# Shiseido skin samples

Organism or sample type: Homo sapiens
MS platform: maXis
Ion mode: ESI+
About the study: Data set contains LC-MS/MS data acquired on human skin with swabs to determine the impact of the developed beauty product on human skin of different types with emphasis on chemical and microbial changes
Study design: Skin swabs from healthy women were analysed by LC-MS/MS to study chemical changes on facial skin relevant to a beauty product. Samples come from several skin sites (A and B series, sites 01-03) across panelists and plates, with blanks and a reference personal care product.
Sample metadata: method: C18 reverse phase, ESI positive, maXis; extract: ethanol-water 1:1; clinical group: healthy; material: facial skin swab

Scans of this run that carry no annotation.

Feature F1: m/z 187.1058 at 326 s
- 95.086 = 477
- 109.100 = 187
- 113.982 = 308
- 131.992 = 157
- 150.010 = 175
- 165.164 = 226
- 168.017 = 640
- 169.021 = 197
- 169.065 = 224
- 170.795 = 74
- 173.025 = 409
- 178.106 = 258
- 179.931 = 96
- 183.173 = 999
- 187.105 = 876

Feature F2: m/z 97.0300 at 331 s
- 97.005 = 999
- 97.074 = 330

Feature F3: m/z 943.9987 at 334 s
- 158.117 = 19
- 225.104 = 31
- 445.294 = 20
- 510.227 = 25
- 513.247 = 20
- 522.308 = 16
- 596.691 = 35
- 599.726 = 20
- 627.395 = 17
- 647.781 = 20
- 679.305 = 23
- 680.470 = 20
- 704.736 = 32
- 705.004 = 15
- 710.698 = 15
- 738.679 = 25
- 773.711 = 20
- 792.630 = 24
- 793.136 = 34
- 807.605 = 18
- 808.972 = 40
- 826.710 = 24
- 843.662 = 24
- 910.590 = 20
- 923.852 = 24
- 941.612 = 78
- 942.432 = 20
- 943.990 = 999

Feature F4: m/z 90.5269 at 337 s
- 79.018 = 999
- 79.149 = 53
- 88.022 = 807
- 90.530 = 514

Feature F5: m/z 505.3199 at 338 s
- 89.059 = 35
- 103.075 = 34
- 117.091 = 47
- 117.108 = 17
- 131.106 = 37
- 147.102 = 27
- 148.111 = 15
- 161.119 = 41
- 165.101 = 31
- 172.114 = 14
- 187.110 = 15
- 223.143 = 15
- 233.069 = 19
- 289.186 = 19
- 363.210 = 17
- 498.501 = 14
- 502.313 = 36
- 502.612 = 24
- 502.825 = 25
- 502.952 = 14
- 503.317 = 120
- 505.317 = 999

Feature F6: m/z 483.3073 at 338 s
- 81.034 = 25
- 89.061 = 35
- 103.077 = 85
- 117.092 = 84
- 133.084 = 36
- 147.103 = 67
- 161.118 = 33
- 172.107 = 36
- 205.154 = 29
- 221.138 = 21
- 237.173 = 25
- 301.905 = 22
- 352.327 = 19
- 359.202 = 24
- 368.887 = 23
- 370.808 = 19
- 411.851 = 19
- 417.265 = 20
- 464.882 = 34
- 480.295 = 76
- 480.798 = 78
- 481.297 = 112
- 483.304 = 999

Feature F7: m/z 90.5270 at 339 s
- 79.019 = 322
- 88.025 = 999

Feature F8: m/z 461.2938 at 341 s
- 87.046 = 39
- 101.096 = 31
- 103.076 = 173
- 117.087 = 63
- 133.110 = 58
- 161.112 = 41
- 171.058 = 33
- 191.127 = 31
- 199.092 = 36
- 222.026 = 33
- 227.793 = 37
- 230.147 = 34
- 236.167 = 32
- 240.127 = 36
- 279.198 = 36
- 287.177 = 32
- 290.896 = 41
- 295.158 = 32
- 332.139 = 37
- 376.825 = 42
- 437.267 = 35
- 446.855 = 56
- 453.039 = 32
- 453.988 = 31
- 458.276 = 64
- 458.790 = 92
- 459.283 = 73
- 461.289 = 999

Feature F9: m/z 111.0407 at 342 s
- 90.525 = 999
- 97.032 = 533
- 99.532 = 816
- 108.543 = 570

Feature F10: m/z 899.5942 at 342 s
- 157.083 = 17
- 184.079 = 19
- 225.154 = 15
- 287.193 = 11
- 321.200 = 10
- 343.172 = 13
- 353.171 = 11
- 371.246 = 11
- 437.230 = 14
- 484.257 = 9
- 496.060 = 24
- 537.306 = 11
- 641.323 = 15
- 641.770 = 16
- 644.697 = 12
- 657.236 = 20
- 669.463 = 17
- 710.484 = 13
- 724.348 = 18
- 758.544 = 9
- 771.802 = 20
- 776.267 = 19
- 806.945 = 12
- 809.294 = 19
- 892.611 = 12
- 895.636 = 36
- 897.506 = 15
- 899.591 = 999

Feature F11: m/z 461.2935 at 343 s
- 89.059 = 73
- 117.091 = 176
- 161.116 = 73
- 173.049 = 90
- 173.084 = 120
- 194.909 = 65
- 203.091 = 77
- 226.156 = 82
- 253.158 = 101
- 263.822 = 95
- 285.177 = 66
- 287.204 = 94
- 367.136 = 117
- 369.262 = 83
- 380.380 = 110
- 385.169 = 96
- 395.822 = 96
- 397.156 = 87
- 423.248 = 82
- 428.785 = 73
- 429.752 = 109
- 438.986 = 82
- 440.936 = 70
- 445.251 = 70
- 458.272 = 126
- 458.783 = 172
- 459.288 = 120
- 461.292 = 999

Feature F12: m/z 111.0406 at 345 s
- 79.015 = 823
- 88.027 = 770
- 91.033 = 999
- 92.990 = 816
- 97.027 = 793
- 103.964 = 206

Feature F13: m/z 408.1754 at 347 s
- 162.083 = 57
- 174.054 = 67
- 211.145 = 56
- 225.153 = 167
- 236.908 = 55
- 243.164 = 212
- 247.087 = 60
- 269.182 = 112
- 279.188 = 93
- 287.186 = 167
- 303.165 = 115
- 305.200 = 260
- 316.960 = 74
- 322.178 = 74
- 349.150 = 105
- 350.133 = 73
- 367.147 = 729
- 368.143 = 86
- 376.149 = 87
- 376.653 = 61
- 385.159 = 999
- 386.162 = 158
- 387.150 = 171
- 395.989 = 61
- 396.194 = 55
- 397.998 = 89
- 405.906 = 83
- 406.244 = 112

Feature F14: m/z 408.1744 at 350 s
- 85.103 = 87
- 223.146 = 92
- 223.927 = 86
- 225.153 = 93
- 227.134 = 96
- 241.952 = 92
- 243.162 = 237
- 259.161 = 111
- 261.173 = 312
- 267.153 = 104
- 270.183 = 94
- 283.168 = 92
- 287.188 = 434
- 287.218 = 124
- 288.191 = 171
- 304.163 = 85
- 305.199 = 152
- 349.204 = 104
- 367.148 = 999
- 368.151 = 113
- 375.872 = 102
- 385.156 = 972
- 386.156 = 189
- 387.154 = 96
- 387.196 = 97
- 388.172 = 92
- 391.275 = 88
- 406.172 = 88

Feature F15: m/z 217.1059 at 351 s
- 174.969 = 83
- 209.948 = 30
- 217.105 = 999

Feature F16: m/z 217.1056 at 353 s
- 156.960 = 59
- 165.006 = 61
- 185.123 = 107
- 199.174 = 72
- 207.060 = 101
- 217.106 = 999

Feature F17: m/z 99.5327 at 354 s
- 79.018 = 802
- 80.994 = 87
- 88.025 = 426
- 91.030 = 139
- 97.004 = 52
- 97.029 = 999

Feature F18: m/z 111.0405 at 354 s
- 79.019 = 999
- 81.875 = 65
- 88.021 = 429
- 97.029 = 364
- 99.016 = 292

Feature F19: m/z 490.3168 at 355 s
- 86.071 = 38
- 89.063 = 36
- 131.106 = 50
- 143.068 = 38
- 172.106 = 39
- 189.149 = 38
- 219.106 = 42
- 221.064 = 42
- 226.160 = 42
- 227.129 = 37
- 235.162 = 46
- 251.196 = 48
- 257.117 = 47
- 267.849 = 39
- 275.163 = 38
- 298.173 = 48
- 308.665 = 54
- 323.207 = 46
- 422.106 = 38
- 430.982 = 66
- 447.168 = 46
- 464.292 = 36
- 465.156 = 49
- 487.311 = 78
- 487.799 = 45
- 488.322 = 37
- 488.686 = 83
- 490.310 = 999

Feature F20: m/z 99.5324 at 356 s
- 79.000 = 132
- 79.020 = 776
- 87.007 = 121
- 88.024 = 999
- 89.025 = 212
- 91.028 = 163
- 97.028 = 547

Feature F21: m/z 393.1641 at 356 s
- 225.151 = 275
- 239.130 = 140
- 243.164 = 393
- 249.138 = 136
- 259.156 = 306
- 261.175 = 648
- 273.259 = 133
- 279.186 = 190
- 287.189 = 451
- 295.905 = 121
- 305.199 = 206
- 313.206 = 550
- 313.366 = 127
- 314.208 = 145
- 329.200 = 106
- 331.215 = 999
- 332.038 = 146
- 332.212 = 107
- 343.033 = 106
- 348.749 = 105
- 349.230 = 740
- 350.150 = 145
- 353.790 = 181
- 370.865 = 223
- 383.053 = 130
- 384.022 = 181
- 386.894 = 239
- 393.166 = 540

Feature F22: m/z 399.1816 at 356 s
- 142.940 = 43
- 160.936 = 23
- 263.080 = 30
- 271.012 = 30
- 272.107 = 32
- 293.880 = 33
- 295.211 = 21
- 296.300 = 95
- 297.284 = 28
- 305.196 = 27
- 307.844 = 20
- 310.904 = 33
- 311.127 = 23
- 317.170 = 24
- 317.191 = 26
- 334.900 = 23
- 335.212 = 22
- 338.271 = 52
- 345.842 = 23
- 350.050 = 28
- 350.229 = 23
- 354.229 = 27
- 358.883 = 27
- 363.027 = 21
- 367.116 = 24
- 380.150 = 23
- 386.896 = 21
- 399.178 = 999

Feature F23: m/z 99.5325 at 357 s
- 79.018 = 314
- 80.992 = 192
- 88.024 = 684
- 97.029 = 999
- 98.031 = 174

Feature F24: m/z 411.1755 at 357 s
- 225.152 = 56
- 241.146 = 60
- 243.162 = 96
- 259.155 = 30
- 261.175 = 128
- 269.180 = 25
- 277.172 = 32
- 279.183 = 30
- 287.191 = 134
- 288.193 = 36
- 305.200 = 63
- 306.208 = 17
- 313.206 = 48
- 314.206 = 28
- 329.198 = 26
- 331.215 = 376
- 332.219 = 54
- 349.225 = 135
- 350.228 = 23
- 393.164 = 260
- 394.170 = 54
- 395.197 = 18
- 402.166 = 29
- 411.172 = 999

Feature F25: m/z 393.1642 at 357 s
- 185.085 = 89
- 212.888 = 76
- 213.114 = 87
- 223.137 = 154
- 225.154 = 148
- 226.153 = 73
- 241.151 = 164
- 243.163 = 348
- 259.157 = 166
- 260.171 = 90
- 261.174 = 226
- 263.204 = 101
- 269.180 = 91
- 279.188 = 91
- 287.190 = 570
- 297.238 = 187
- 305.199 = 338
- 313.205 = 98
- 314.212 = 111
- 329.193 = 106
- 331.216 = 999
- 332.221 = 91
- 349.233 = 121
- 350.236 = 134
- 377.195 = 99
- 381.016 = 130
- 390.022 = 136
- 393.167 = 295

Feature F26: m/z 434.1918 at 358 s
- 131.075 = 66
- 229.149 = 122
- 241.144 = 136
- 243.158 = 274
- 259.160 = 104
- 261.170 = 149
- 264.919 = 76
- 287.190 = 213
- 291.194 = 60
- 305.200 = 75
- 313.206 = 128
- 331.218 = 437
- 332.217 = 149
- 349.224 = 164
- 350.235 = 169
- 393.167 = 469
- 394.213 = 73
- 402.492 = 63
- 402.667 = 84
- 411.178 = 999
- 412.175 = 194
- 413.167 = 180
- 414.175 = 60
- 414.204 = 63
- 415.161 = 348
- 420.017 = 82
- 429.188 = 390
- 432.284 = 75

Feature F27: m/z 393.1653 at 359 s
- 180.103 = 113
- 215.131 = 109
- 219.056 = 118
- 223.135 = 190
- 225.153 = 243
- 241.150 = 119
- 243.158 = 125
- 244.168 = 194
- 248.967 = 146
- 253.179 = 128
- 259.161 = 272
- 261.175 = 755
- 262.175 = 137
- 263.157 = 131
- 279.180 = 319
- 287.190 = 519
- 296.218 = 100
- 297.241 = 463
- 303.195 = 145
- 303.989 = 104
- 305.201 = 435
- 313.206 = 191
- 331.216 = 999
- 332.221 = 320
- 349.227 = 415
- 350.853 = 97
- 382.178 = 101
- 391.211 = 99

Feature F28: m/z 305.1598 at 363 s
- 192.184 = 69
- 200.026 = 64
- 207.100 = 22
- 207.172 = 26
- 245.103 = 48
- 249.906 = 83
- 256.164 = 106
- 286.271 = 49
- 287.197 = 45
- 305.157 = 999

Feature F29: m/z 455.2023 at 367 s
- 224.140 = 41
- 243.166 = 169
- 259.155 = 49
- 261.174 = 163
- 287.190 = 153
- 305.197 = 73
- 313.203 = 40
- 331.216 = 175
- 349.227 = 73
- 355.216 = 73
- 357.229 = 42
- 357.251 = 40
- 375.240 = 290
- 376.244 = 67
- 437.188 = 999
- 438.195 = 182
- 439.193 = 59
- 455.201 = 511

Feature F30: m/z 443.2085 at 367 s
- 133.087 = 46
- 195.060 = 32
- 195.123 = 74
- 196.121 = 20
- 226.901 = 22
- 229.152 = 18
- 257.253 = 16
- 301.269 = 18
- 301.837 = 25
- 310.836 = 16
- 311.841 = 27
- 321.034 = 24
- 343.804 = 17
- 362.225 = 16
- 363.245 = 40
- 363.310 = 282
- 364.313 = 47
- 366.870 = 20
- 370.190 = 16
- 375.252 = 16
- 376.125 = 18
- 379.239 = 52
- 388.204 = 18
- 416.199 = 29
- 417.829 = 23
- 437.188 = 36
- 441.288 = 26
- 443.205 = 999

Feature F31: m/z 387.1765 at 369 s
- 136.924 = 118
- 155.184 = 68
- 172.944 = 137
- 190.957 = 67
- 208.962 = 84
- 237.215 = 65
- 329.036 = 51
- 333.147 = 57
- 351.148 = 109
- 369.162 = 991
- 369.347 = 58
- 370.165 = 201
- 371.179 = 68
- 385.298 = 63
- 387.171 = 999

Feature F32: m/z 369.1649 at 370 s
- 127.146 = 31
- 136.922 = 135
- 154.933 = 127
- 157.097 = 26
- 172.941 = 237
- 190.954 = 549
- 192.954 = 33
- 208.963 = 112
- 210.957 = 26
- 213.969 = 25
- 230.931 = 36
- 237.218 = 28
- 262.896 = 37
- 269.202 = 33
- 270.908 = 42
- 279.905 = 30
- 287.184 = 29
- 289.206 = 29
- 307.217 = 38
- 321.119 = 62
- 327.693 = 29
- 333.138 = 134
- 335.198 = 43
- 344.884 = 39
- 351.151 = 110
- 351.190 = 41
- 351.694 = 34
- 369.163 = 999

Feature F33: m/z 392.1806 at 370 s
- 136.925 = 108
- 159.120 = 69
- 172.943 = 183
- 190.952 = 385
- 192.949 = 84
- 197.227 = 85
- 198.942 = 65
- 208.964 = 145
- 217.862 = 69
- 277.091 = 61
- 279.922 = 65
- 286.749 = 71
- 290.177 = 74
- 344.873 = 151
- 351.154 = 182
- 351.315 = 62
- 352.149 = 68
- 362.892 = 98
- 369.116 = 82
- 369.163 = 999
- 369.219 = 105
- 370.171 = 230
- 371.153 = 64
- 376.836 = 69
- 387.172 = 895
- 388.176 = 142
- 389.170 = 113
- 392.176 = 395

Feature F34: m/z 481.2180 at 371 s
- 97.105 = 19
- 131.107 = 17
- 223.138 = 33
- 225.152 = 47
- 241.146 = 36
- 243.159 = 62
- 244.172 = 24
- 259.161 = 31
- 261.175 = 103
- 262.177 = 20
- 269.179 = 22
- 274.903 = 33
- 287.195 = 57
- 288.193 = 25
- 305.197 = 54
- 320.914 = 18
- 331.217 = 85
- 349.220 = 22
- 357.233 = 41
- 358.235 = 21
- 375.239 = 170
- 399.248 = 24
- 401.254 = 71
- 402.263 = 22
- 419.268 = 210
- 420.278 = 37
- 479.275 = 22
- 481.213 = 999

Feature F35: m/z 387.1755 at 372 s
- 136.922 = 56
- 172.945 = 42
- 190.954 = 143
- 192.945 = 50
- 208.963 = 60
- 269.187 = 58
- 333.150 = 115
- 351.150 = 124
- 353.070 = 44
- 359.870 = 42
- 369.161 = 999
- 369.224 = 42
- 370.164 = 155
- 387.173 = 619

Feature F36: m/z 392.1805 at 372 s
- 95.085 = 159
- 113.133 = 85
- 117.009 = 69
- 136.928 = 250
- 140.917 = 88
- 147.074 = 110
- 172.942 = 69
- 190.953 = 297
- 197.228 = 132
- 208.964 = 129
- 210.879 = 104
- 244.890 = 71
- 246.908 = 80
- 247.084 = 80
- 275.901 = 136
- 288.924 = 75
- 302.877 = 78
- 326.867 = 78
- 331.218 = 88
- 364.808 = 70
- 369.163 = 999
- 371.223 = 95
- 372.870 = 107
- 373.153 = 94
- 387.169 = 323
- 388.193 = 75
- 390.244 = 70
- 390.304 = 82

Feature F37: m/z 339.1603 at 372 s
- 142.941 = 230
- 159.033 = 65
- 160.951 = 55
- 191.954 = 17
- 195.970 = 57
- 199.061 = 81
- 254.850 = 58
- 268.878 = 51
- 273.888 = 36
- 280.272 = 56
- 315.901 = 53
- 315.921 = 39
- 326.062 = 80
- 337.120 = 48
- 337.205 = 204
- 339.157 = 999

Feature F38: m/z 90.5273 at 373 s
- 79.017 = 691
- 88.024 = 999

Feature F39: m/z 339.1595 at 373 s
- 142.945 = 129
- 183.133 = 81
- 206.984 = 88
- 212.010 = 79
- 213.042 = 62
- 217.889 = 76
- 239.139 = 80
- 280.881 = 93
- 292.904 = 27
- 294.844 = 59
- 303.222 = 71
- 307.916 = 127
- 308.904 = 84
- 310.974 = 23
- 320.195 = 39
- 321.176 = 71
- 322.884 = 75
- 322.935 = 57
- 329.892 = 97
- 332.062 = 74
- 336.923 = 55
- 337.206 = 42
- 339.157 = 999

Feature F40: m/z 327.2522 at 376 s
- 107.090 = 64
- 147.119 = 69
- 161.128 = 70
- 222.008 = 42
- 254.872 = 69
- 255.159 = 20
- 269.153 = 53
- 272.885 = 101
- 273.216 = 64
- 291.182 = 44
- 293.128 = 69
- 294.162 = 65
- 308.898 = 42
- 310.288 = 71
- 311.180 = 29
- 321.005 = 44
- 325.130 = 51
- 325.269 = 60
- 327.252 = 999

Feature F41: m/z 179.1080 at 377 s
- 95.087 = 990
- 97.992 = 633
- 102.969 = 732
- 121.061 = 749
- 134.015 = 741
- 151.107 = 691
- 159.956 = 999
- 162.009 = 857
- 162.098 = 749

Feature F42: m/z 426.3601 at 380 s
- 85.056 = 80
- 173.095 = 80
- 205.161 = 54
- 212.946 = 67
- 266.241 = 80
- 273.886 = 74
- 283.183 = 76
- 292.119 = 68
- 292.987 = 59
- 298.893 = 99
- 300.055 = 67
- 309.287 = 64
- 322.317 = 93
- 323.839 = 55
- 341.902 = 76
- 343.210 = 53
- 345.238 = 63
- 346.228 = 56
- 360.212 = 68
- 365.228 = 93
- 368.876 = 76
- 382.856 = 110
- 391.314 = 67
- 407.475 = 62
- 409.487 = 83
- 418.895 = 119
- 424.783 = 79
- 426.356 = 999

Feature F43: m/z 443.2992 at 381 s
- 110.104 = 48
- 153.012 = 66
- 241.146 = 35
- 244.900 = 56
- 261.097 = 45
- 283.268 = 44
- 292.815 = 40
- 303.833 = 70
- 312.917 = 53
- 319.199 = 69
- 353.791 = 55
- 354.847 = 44
- 358.845 = 46
- 360.696 = 43
- 374.874 = 39
- 377.361 = 39
- 377.400 = 60
- 401.857 = 51
- 413.867 = 41
- 419.183 = 76
- 421.006 = 82
- 425.186 = 95
- 427.203 = 60
- 428.191 = 55
- 428.845 = 46
- 432.854 = 34
- 437.849 = 65
- 443.296 = 999

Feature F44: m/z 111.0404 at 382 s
- 74.976 = 321
- 79.019 = 765
- 82.025 = 186
- 87.007 = 357
- 88.025 = 738
- 91.026 = 491
- 97.031 = 999

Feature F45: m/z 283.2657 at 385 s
- 95.090 = 698
- 99.120 = 306
- 107.090 = 462
- 121.100 = 585
- 123.124 = 559
- 123.145 = 446
- 135.116 = 956
- 139.146 = 408
- 153.120 = 236
- 155.179 = 542
- 171.123 = 553
- 177.110 = 703
- 177.159 = 999
- 182.165 = 86
- 185.150 = 548
- 191.189 = 370
- 229.076 = 467
- 232.933 = 333
- 247.239 = 317
- 254.238 = 457
- 260.135 = 467
- 265.258 = 929
- 266.253 = 510
- 269.923 = 924
- 270.908 = 70
- 283.268 = 779

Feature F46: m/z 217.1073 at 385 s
- 95.094 = 30
- 121.101 = 66
- 130.999 = 65
- 167.020 = 190
- 185.043 = 79
- 190.971 = 59
- 200.957 = 86
- 204.115 = 88
- 217.103 = 999

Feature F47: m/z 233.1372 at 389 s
- 95.083 = 74
- 96.090 = 85
- 99.120 = 71
- 125.008 = 51
- 140.006 = 70
- 140.985 = 62
- 158.012 = 61
- 176.024 = 182
- 177.019 = 75
- 186.004 = 200
- 191.940 = 64
- 193.949 = 97
- 203.787 = 45
- 204.019 = 453
- 205.017 = 83
- 206.022 = 74
- 210.123 = 68
- 210.144 = 107
- 221.759 = 77
- 222.028 = 999
- 222.139 = 126
- 223.032 = 64
- 224.246 = 87
- 224.286 = 83
- 226.029 = 79
- 230.757 = 64

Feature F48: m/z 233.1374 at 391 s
- 91.055 = 292
- 95.087 = 452
- 101.996 = 281
- 121.989 = 255
- 131.005 = 645
- 149.013 = 514
- 165.162 = 208
- 167.026 = 460
- 180.112 = 397
- 187.006 = 361
- 189.093 = 332
- 189.117 = 725
- 194.135 = 467
- 197.035 = 168
- 198.118 = 999
- 204.020 = 324
- 211.207 = 251
- 212.142 = 416
- 212.211 = 259
- 213.251 = 324
- 214.086 = 408
- 215.202 = 620
- 222.033 = 587
- 224.104 = 182
- 228.096 = 222

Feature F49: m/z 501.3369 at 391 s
- 89.060 = 69
- 133.087 = 106
- 188.105 = 42
- 189.048 = 77
- 207.054 = 104
- 232.133 = 45
- 233.074 = 92
- 251.079 = 55
- 251.104 = 49
- 277.095 = 122
- 303.112 = 59
- 304.087 = 45
- 313.201 = 52
- 321.110 = 41
- 325.084 = 40
- 327.294 = 41
- 333.189 = 69
- 365.149 = 43
- 410.753 = 46
- 433.951 = 56
- 443.777 = 42
- 468.800 = 50
- 476.284 = 117
- 476.784 = 135
- 477.784 = 51
- 498.513 = 56
- 499.369 = 91
- 501.340 = 999

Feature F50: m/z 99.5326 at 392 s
- 88.023 = 999
- 97.029 = 704

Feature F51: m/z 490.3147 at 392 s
- 85.103 = 49
- 89.067 = 40
- 107.072 = 48
- 133.092 = 47
- 159.032 = 50
- 163.025 = 38
- 169.197 = 73
- 177.110 = 40
- 182.072 = 42
- 234.058 = 42
- 239.095 = 53
- 251.087 = 53
- 253.220 = 77
- 284.153 = 39
- 301.170 = 47
- 385.174 = 40
- 394.713 = 39
- 395.327 = 42
- 405.333 = 38
- 406.820 = 42
- 409.766 = 38
- 418.789 = 40
- 466.747 = 54
- 487.303 = 57
- 487.359 = 75
- 487.809 = 77
- 488.362 = 77
- 490.314 = 999
